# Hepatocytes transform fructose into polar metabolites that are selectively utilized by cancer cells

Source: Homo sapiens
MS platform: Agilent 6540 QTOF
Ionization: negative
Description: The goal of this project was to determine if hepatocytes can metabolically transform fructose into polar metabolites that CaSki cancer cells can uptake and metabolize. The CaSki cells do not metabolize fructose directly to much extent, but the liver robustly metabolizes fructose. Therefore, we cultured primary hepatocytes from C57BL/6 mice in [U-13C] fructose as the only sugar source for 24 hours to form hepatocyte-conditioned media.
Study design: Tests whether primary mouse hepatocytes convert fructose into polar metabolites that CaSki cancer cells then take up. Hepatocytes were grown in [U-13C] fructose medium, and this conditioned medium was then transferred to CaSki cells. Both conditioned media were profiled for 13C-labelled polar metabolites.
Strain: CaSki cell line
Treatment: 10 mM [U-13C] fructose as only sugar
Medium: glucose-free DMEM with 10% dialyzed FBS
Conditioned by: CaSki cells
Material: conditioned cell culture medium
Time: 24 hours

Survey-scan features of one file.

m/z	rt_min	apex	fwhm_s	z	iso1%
966.802	11.96	1.4e3	32	-	-
107.935	11.96	5.9e2	25	-	-
98.962	11.97	1.7e3	9	-	-
230.991	11.97	1.3e3	15	-	-
900.800	11.99	1.2e3	40	-	-
203.939	11.99	1.0e3	18	-	-
374.883	11.99	8.2e2	22	-	-
239.980	11.99	5.6e2	10	-	-
338.975	12.01	1.5e3	34	-	-
1142.770	12.01	8.7e2	22	-	-
1065.781	12.01	6.5e2	24	-	-
1078.738	12.01	6.4e2	44	-	-
907.843	12.01	6.4e2	7	-	-
1066.761	12.01	5.4e2	13	-	-
283.264	12.02	1.1e3	9	-	-
282.983	12.02	7.7e2	7	-	-
801.822	12.02	5.9e2	18	-	-
256.938	12.02	5.4e2	18	-	-
936.880	12.04	9.1e2	14	-	-
488.966	12.04	7.7e2	72	-	-
981.997	12.04	6.6e2	7	-	-
147.031	12.04	5.7e2	11	-	-
264.956	12.06	1.1e3	35	-	-
140.984	12.06	1.0e3	33	-	-
614.936	12.06	8.9e2	50	-	-
790.838	12.06	6.1e2	11	-	-
78.964	12.06	6.0e2	6	-	-
1083.810	12.06	5.8e2	13	-	-
191.135	12.07	1.7e3	10	-	-
564.937	12.07	1.5e3	64	-	-
166.976	12.07	1.4e3	8	-	-
1076.767	12.07	7.6e2	38	1	37
995.827	12.09	9.7e2	34	-	-
114.939	12.09	8.3e2	20	-	-
1112.848	12.09	6.2e2	7	-	-
170.999	12.11	6.9e2	22	-	-
288.904	12.11	6.5e2	6	-	-
664.933	12.11	6.3e2	40	-	-
240.995	12.11	5.7e2	11	-	-
149.009	12.12	7.9e2	55	-	-
106.005	12.12	6.7e2	37	-	-
129.022	12.12	5.8e2	6	-	-
514.939	12.14	1.3e3	38	-	-
330.920	12.14	7.1e2	21	-	-
117.955	12.14	5.8e2	34	-	-
294.186	12.14	5.5e2	9	-	-
255.238	12.16	1.6e3	6	-	-
444.980	12.16	1.1e3	10	-	-
977.798	12.16	5.4e2	7	-	-
266.976	12.17	8.3e2	22	-	-
282.986	12.17	8.2e2	29	-	-
220.990	12.17	6.4e2	8	-	-
245.886	12.17	6.3e2	7	-	-
982.005	12.17	6.3e2	22	-	-
740.807	12.17	6.0e2	51	-	-
1083.808	12.17	5.6e2	11	-	-
494.973	12.19	6.4e2	17	-	-
819.865	12.19	5.8e2	39	-	-
200.956	12.21	1.6e3	75	-	-
281.938	12.21	1.4e3	26	-	-
292.951	12.21	1.2e3	47	-	-
907.848	12.21	1.0e3	26	-	-
60.994	12.21	9.1e2	22	-	-
1112.833	12.21	7.3e2	8	-	-
178.998	12.22	5.5e2	18	-	-
154.967	12.24	1.5e3	6	-	-
160.940	12.24	1.1e3	25	-	-
889.807	12.24	7.0e2	24	-	-
1006.818	12.26	5.7e2	52	-	-
255.236	12.27	1.8e3	57	-	-
170.996	12.27	8.5e2	16	-	-
184.987	12.27	6.6e2	20	-	-
122.990	12.27	6.0e2	17	-	-
112.989	12.27	5.9e2	16	-	-
105.971	12.27	5.6e2	6	-	-
1094.803	12.29	7.2e2	23	-	-
78.961	12.29	6.6e2	17	-	-
918.843	12.29	5.7e2	50	-	-
403.840	12.31	9.4e2	14	-	-
289.989	12.32	8.0e2	23	-	-
390.986	12.32	6.9e2	17	-	-
87.006	12.32	6.5e2	9	-	-
982.013	12.32	6.4e2	10	-	-
205.034	12.32	6.0e2	9	-	-
724.836	12.34	1.8e3	205	-	-
900.803	12.34	1.2e3	28	-	-
368.990	12.34	8.4e2	10	-	-
182.998	12.34	7.0e2	15	-	-
212.914	12.37	7.6e2	19	-	-
241.001	12.37	6.3e2	12	-	-
195.036	12.39	1.8e3	9	-	-
403.836	12.39	1.1e3	32	-	-
902.771	12.39	8.1e2	48	-	-
117.956	12.39	7.8e2	38	-	-
195.032	12.41	1.8e3	13	-	-
290.996	12.41	1.1e3	11	-	-
444.978	12.41	1.0e3	43	-	-
196.039	12.41	8.3e2	11	-	-
1136.798	12.41	5.8e2	29	-	-
160.947	12.42	8.5e2	22	-	-
314.955	12.42	7.4e2	6	-	-
294.004	12.42	5.4e2	14	-	-
283.268	12.44	1.2e3	124	-	-
114.938	12.44	6.4e2	22	-	-
936.871	12.46	1.0e3	42	-	-
550.840	12.46	9.1e2	31	-	-
386.045	12.46	6.5e2	13	-	-
330.909	12.46	6.4e2	8	-	-
534.872	12.46	5.7e2	5	-	-
438.970	12.47	1.4e3	112	-	-
257.946	12.47	5.9e2	7	-	-
374.978	12.49	5.8e2	7	-	-
294.182	12.51	6.3e2	21	-	-
388.972	12.52	1.5e3	199	-	-
112.985	12.52	8.5e2	33	-	-
298.001	12.52	6.9e2	31	-	-
710.841	12.52	5.8e2	12	-	-
338.975	12.56	1.6e3	104	-	-
314.958	12.56	7.0e2	9	-	-
995.829	12.56	5.5e2	23	-	-
158.994	12.57	9.7e2	46	-	-
115.004	12.57	7.1e2	28	-	-
494.971	12.57	5.9e2	21	-	-
129.017	12.57	5.6e2	5	-	-
304.987	12.57	5.6e2	7	-	-
274.914	12.59	1.5e3	7	-	-
105.966	12.59	7.4e2	9	-	-
234.930	12.61	1.1e3	15	-	-
514.944	12.61	8.4e2	14	-	-
182.992	12.61	6.8e2	23	-	-
230.916	12.61	6.3e2	9	-	-
328.908	12.62	1.3e3	77	-	-
240.996	12.62	8.0e2	20	-	-
336.835	12.66	7.0e2	14	-	-
314.950	12.66	6.4e2	8	-	-
674.676	12.66	6.3e2	23	-	-
115.010	12.66	5.4e2	7	-	-
616.766	12.67	1.4e3	17	-	-
305.882	12.67	7.8e2	10	-	-
104.001	12.67	6.9e2	73	-	-
160.945	12.67	6.2e2	6	-	-
305.877	12.71	1.0e3	18	-	-
403.840	12.71	7.9e2	6	-	-
205.036	12.71	7.1e2	7	-	-
212.913	12.71	5.8e2	23	-	-
346.871	12.72	1.1e3	33	-	-
90.972	12.72	1.0e3	34	-	-
292.954	12.72	7.7e2	6	-	-
290.990	12.74	1.1e3	21	-	-
289.990	12.74	5.9e2	9	-	-
87.008	12.74	5.7e2	35	-	-
170.999	12.76	7.7e2	14	-	-
196.869	12.76	6.0e2	15	-	-
304.981	12.76	5.6e2	7	-	-
255.238	12.77	1.6e3	8	1	28
86.974	12.77	8.0e2	25	-	-
123.904	12.79	1.3e3	106	-	-
367.994	12.79	1.0e3	32	-	-
614.941	12.79	8.2e2	8	-	-
147.032	12.81	1.1e3	39	-	-
166.981	12.81	1.1e3	44	-	-
204.035	12.81	5.9e2	15	-	-
368.984	12.81	5.8e2	9	-	-
111.009	12.82	1.7e3	64	-	-
252.936	12.82	1.0e3	24	-	-
423.994	12.82	8.2e2	17	-	-
345.993	12.84	1.1e3	10	-	-
149.011	12.84	7.6e2	13	-	-
184.991	12.84	6.6e2	15	-	-
746.815	12.86	5.7e2	15	-	-
178.010	12.86	5.4e2	15	-	-
216.991	12.87	6.0e2	7	-	-
173.011	12.89	1.2e3	5	-	-
280.989	12.89	1.2e3	23	-	-
290.992	12.89	9.4e2	7	-	-
330.910	12.89	8.5e2	25	-	-
125.901	12.91	1.3e3	41	-	-
239.982	12.91	5.9e2	19	-	-
348.873	12.92	9.0e2	34	-	-
180.992	12.94	6.5e2	13	-	-
154.967	12.96	6.7e2	18	-	-
255.236	12.97	1.8e3	113	-	-
234.929	12.97	1.1e3	13	-	-
488.963	12.97	8.1e2	15	-	-
117.955	12.97	5.7e2	12	-	-
314.947	12.97	5.4e2	13	-	-
274.903	12.99	1.5e3	14	-	-
292.950	12.99	7.7e2	15	-	-
322.980	12.99	6.0e2	21	-	-
255.238	13.01	1.4e3	8	-	-
166.055	13.01	1.4e3	6	-	-
168.991	13.01	5.9e2	11	-	-
194.872	13.01	5.5e2	7	-	-
178.011	13.02	9.9e2	9	-	-
115.006	13.02	7.9e2	26	-	-
374.882	13.02	7.1e2	20	-	-
740.812	13.02	6.2e2	16	-	-
121.030	13.02	5.6e2	8	-	-
368.994	13.02	5.6e2	13	-	-
150.997	13.04	8.8e2	13	-	-
241.000	13.04	6.6e2	17	-	-
907.836	13.04	5.7e2	21	-	-
140.982	13.06	9.8e2	12	-	-
564.939	13.06	9.1e2	38	-	-
382.986	13.06	8.1e2	35	-	-
120.996	13.06	5.8e2	17	-	-
147.033	13.07	1.1e3	23	-	-
252.941	13.07	1.1e3	16	-	-
125.903	13.07	1.1e3	9	-	-
208.022	13.07	1.0e3	9	-	-
616.767	13.07	9.7e2	16	-	-
179.005	13.07	7.9e2	11	-	-
330.909	13.07	7.0e2	33	-	-
263.102	13.07	6.1e2	9	-	-
448.895	13.09	1.4e3	38	-	-
274.896	13.11	1.8e3	7	-	-
194.991	13.11	1.6e3	88	-	-
233.034	13.11	7.2e2	7	-	-
78.961	13.11	6.5e2	53	-	-
289.987	13.11	5.9e2	13	-	-
683.275	13.12	1.2e3	88	-	-
528.896	13.12	1.0e3	20	-	-
288.904	13.12	8.3e2	14	-	-
166.985	13.14	7.5e2	10	-	-
230.916	13.14	6.6e2	14	-	-
440.985	13.14	5.6e2	8	-	-
550.844	13.16	9.7e2	33	-	-
87.008	13.16	6.3e2	10	-	-
461.256	13.17	9.4e2	29	-	-
936.877	13.17	8.3e2	49	-	-
579.797	13.17	8.1e2	11	-	-
746.809	13.17	6.6e2	19	-	-
527.898	13.17	6.4e2	10	-	-
184.995	13.17	5.5e2	9	-	-
352.941	13.19	1.4e3	7	-	-
107.937	13.19	8.1e2	55	-	-
304.977	13.19	7.1e2	12	-	-
160.946	13.19	6.3e2	16	-	-
115.003	13.21	9.9e2	7	-	-
90.974	13.21	7.1e2	34	-	-
158.996	13.22	1.9e3	31	-	-
166.057	13.24	1.4e3	27	-	-
350.319	13.24	1.2e3	12	-	-
346.871	13.24	1.0e3	10	-	-
282.986	13.24	8.0e2	14	-	-
298.003	13.24	6.5e2	7	-	-
132.000	13.24	5.6e2	15	-	-
514.942	13.27	9.4e2	55	-	-
614.769	13.27	7.8e2	9	-	-
221.030	13.29	6.1e2	8	-	-
128.037	13.29	5.9e2	42	-	-
372.905	13.31	1.5e3	92	-	-
550.837	13.31	9.9e2	7	-	-
684.275	13.31	5.6e2	14	-	-
144.980	13.32	1.7e3	144	-	-
140.985	13.32	1.2e3	36	-	-
245.882	13.32	7.9e2	6	-	-
112.987	13.32	7.3e2	26	-	-
230.993	13.34	1.1e3	19	-	-
252.939	13.34	9.7e2	22	-	-
106.004	13.34	6.6e2	26	-	-
115.004	13.36	1.1e3	30	-	-
263.100	13.36	7.2e2	5	-	-
328.908	13.37	1.1e3	19	-	-
346.819	13.37	9.1e2	21	-	-
461.249	13.37	7.5e2	9	-	-
179.009	13.37	5.7e2	8	-	-
275.887	13.37	5.5e2	12	-	-
514.935	13.39	8.3e2	11	-	-
129.018	13.39	5.6e2	10	-	-
282.991	13.41	6.9e2	7	-	-
257.942	13.41	5.8e2	10	-	-
149.011	13.42	1.4e3	17	-	-
274.920	13.42	1.2e3	8	-	-
351.815	13.42	1.2e3	23	-	-
239.984	13.42	5.4e2	12	-	-
683.276	13.44	1.1e3	50	-	-
118.999	13.44	9.3e2	95	-	-
528.890	13.44	8.8e2	17	-	-
674.682	13.44	7.4e2	20	-	-
494.975	13.44	6.8e2	67	-	-
280.989	13.46	1.4e3	32	-	-
283.265	13.46	9.8e2	23	-	-
878.820	13.46	8.6e2	21	-	-
235.004	13.46	6.2e2	10	-	-
171.002	13.46	5.6e2	10	-	-
182.995	13.46	5.5e2	19	-	-
163.025	13.46	5.5e2	11	-	-
579.801	13.47	1.0e3	24	-	-
429.296	13.47	6.4e2	22	-	-
98.965	13.47	6.3e2	17	-	-
60.994	13.49	9.0e2	31	-	-
494.970	13.49	6.6e2	19	-	-
680.157	13.49	6.1e2	12	-	-
230.917	13.49	5.9e2	11	-	-
614.929	13.49	5.5e2	11	-	-
194.872	13.49	5.4e2	25	-	-
225.011	13.51	9.5e2	9	-	-
209.016	13.51	9.3e2	26	-	-
226.993	13.51	8.2e2	25	-	-
223.005	13.51	7.4e2	9	-	-
230.988	13.52	1.4e3	30	-	-
210.993	13.52	9.9e2	35	-	-
488.967	13.52	7.4e2	35	-	-
358.911	13.52	6.7e2	37	-	-
89.022	13.52	6.1e2	8	-	-
160.947	13.54	6.8e2	11	-	-
134.017	13.54	6.2e2	20	-	-
212.916	13.54	5.5e2	8	-	-
562.872	13.56	9.2e2	8	-	-
352.320	13.56	8.9e2	14	-	-
689.157	13.56	6.4e2	13	-	-
241.000	13.59	1.0e3	15	-	-
90.970	13.59	6.1e2	18	-	-
346.815	13.61	9.1e2	12	-	-
348.869	13.61	7.2e2	12	-	-
290.992	13.61	6.9e2	12	-	-
606.259	13.61	6.3e2	8	-	-
550.841	13.62	1.1e3	104	-	-
448.899	13.62	1.1e3	7	-	-
150.997	13.62	9.1e2	48	-	-
346.869	13.62	7.1e2	5	-	-
518.275	13.62	6.9e2	30	-	-
579.805	13.66	9.9e2	16	-	-
341.311	13.66	7.0e2	19	-	-
528.898	13.66	6.5e2	7	-	-
166.056	13.71	1.5e3	63	-	-
490.968	13.71	1.5e3	110	-	-
335.909	13.71	9.3e2	18	-	-
226.004	13.71	6.5e2	18	-	-
390.990	13.72	5.4e2	15	-	-
366.880	13.74	6.5e2	16	-	-
212.912	13.76	1.8e3	14	-	-
228.882	13.76	1.0e3	6	-	-
502.923	13.76	9.6e2	8	-	-
461.252	13.76	8.0e2	15	-	-
290.808	13.76	7.4e2	7	-	-
488.963	13.76	5.9e2	9	-	-
113.938	13.77	1.8e3	10	-	-
579.800	13.77	1.1e3	18	-	-
452.922	13.77	9.8e2	8	-	-
502.914	13.77	7.9e2	7	-	-
552.916	13.77	6.1e2	7	-	-
464.868	13.79	1.6e3	14	-	-
351.815	13.79	1.3e3	28	-	-
143.904	13.79	1.3e3	7	-	-
219.919	13.79	8.2e2	7	-	-
280.991	13.81	1.2e3	11	-	-
315.854	13.81	9.2e2	73	-	-
95.982	13.81	8.8e2	63	-	-
346.822	13.82	1.1e3	16	-	-
224.867	13.82	8.5e2	8	-	-
117.959	13.82	6.4e2	8	-	-
140.983	13.86	1.0e3	20	-	-
115.003	13.86	9.0e2	40	-	-
900.804	13.86	8.4e2	31	-	-
429.293	13.87	6.0e2	23	-	-
241.002	13.89	1.1e3	33	-	-
936.869	13.89	7.7e2	33	-	-
488.973	13.89	6.6e2	9	-	-
518.278	13.89	6.0e2	10	-	-
178.008	13.91	7.8e2	13	-	-
173.011	13.91	7.5e2	13	-	-
322.977	13.91	7.2e2	6	-	-
210.990	13.92	1.3e3	6	-	-
878.817	13.92	7.5e2	30	-	-
282.991	13.92	7.5e2	14	-	-
178.014	13.92	6.8e2	13	-	-
496.032	13.92	6.3e2	6	-	-
170.997	13.92	6.2e2	10	-	-
548.871	13.96	1.6e3	205	-	-
703.638	13.96	1.5e3	88	-	-
488.964	13.96	7.9e2	7	-	-
182.996	13.96	5.5e2	12	-	-
352.943	13.97	1.2e3	8	-	-
103.005	13.97	8.2e2	64	-	-
120.997	13.97	5.7e2	17	-	-
280.994	13.99	1.3e3	12	-	-
210.993	13.99	1.2e3	7	-	-
252.939	13.99	1.1e3	24	-	-
448.897	13.99	1.0e3	8	-	-
461.257	13.99	8.3e2	30	-	-
161.011	13.99	6.5e2	44	-	-
726.804	14.01	1.2e3	29	-	-
564.935	14.01	8.2e2	9	-	-
936.878	14.01	7.5e2	22	-	-
252.999	14.01	7.2e2	13	-	-
374.878	14.01	6.7e2	6	-	-
98.966	14.01	6.5e2	26	-	-
180.991	14.01	5.4e2	24	-	-
151.000	14.02	7.7e2	15	-	-
160.949	14.02	7.7e2	20	-	-
351.926	14.04	1.3e3	16	-	-
438.967	14.04	9.6e2	15	-	-
60.994	14.04	9.3e2	15	-	-
518.269	14.04	6.5e2	17	-	-
283.268	14.06	9.9e2	29	-	-
205.000	14.06	8.8e2	13	-	-
490.970	14.07	1.4e3	27	-	-
140.983	14.07	1.2e3	19	-	-
